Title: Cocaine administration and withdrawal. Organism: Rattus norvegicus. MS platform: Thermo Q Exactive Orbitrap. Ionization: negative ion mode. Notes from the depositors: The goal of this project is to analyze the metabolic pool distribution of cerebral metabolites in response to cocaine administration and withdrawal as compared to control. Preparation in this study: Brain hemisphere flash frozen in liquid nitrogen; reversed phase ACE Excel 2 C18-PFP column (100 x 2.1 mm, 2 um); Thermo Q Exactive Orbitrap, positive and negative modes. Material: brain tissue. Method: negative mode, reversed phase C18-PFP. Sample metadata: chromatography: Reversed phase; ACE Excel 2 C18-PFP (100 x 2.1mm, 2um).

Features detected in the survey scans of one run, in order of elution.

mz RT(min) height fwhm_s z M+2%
291.1 0.53 6.4e3 3 1 -
380.0 0.54 1.6e4 2 1 -
339.0 0.54 1.1e4 2 - -
340.1 0.55 1.6e4 2 - -
304.1 0.55 1.5e4 2 - -
205.0 0.55 2.5e4 2 - -
185.0 0.55 2.4e4 2 - -
298.1 0.55 1.6e4 3 1 -
191.1 0.55 1.1e4 2 1 16
167.0 0.55 1.1e4 2 - -
418.9 0.55 8.0e3 2 - -
127.0 0.55 7.0e3 3 - -
579.0 0.56 1.9e4 2 1 -
312.9 0.56 1.0e4 2 - -
289.1 0.57 2.4e4 5 - -
115.0 0.58 3.3e4 3 - -
660.7 0.58 5.6e3 3 - -
528.6 0.58 4.0e4 1 - -
129.0 0.58 3.8e4 3 - -
153.0 0.58 2.7e4 2 - -
560.1 0.58 2.5e4 2 - -
387.0 0.58 2.3e4 4 - -
488.5 0.58 2.3e4 2 - -
538.5 0.58 2.2e4 1 - -
229.1 0.58 1.6e4 2 - -
103.0 0.58 1.5e4 3 - -
424.8 0.58 9.9e3 3 - -
327.1 0.58 9.1e3 2 - -
558.8 0.58 7.9e3 2 - -
583.0 0.58 7.7e3 3 - -
294.2 0.58 7.2e3 2 - -
209.1 0.58 7.2e3 4 - -
319.1 0.58 6.9e3 2 - -
602.9 0.58 6.7e3 2 - -
87.0 0.59 4.4e4 3 - -
176.9 0.59 3.2e4 2 - -
161.0 0.59 2.7e4 2 - -
569.7 0.59 2.3e4 2 - -
552.7 0.59 1.7e4 2 - -
130.1 0.59 1.5e4 2 - -
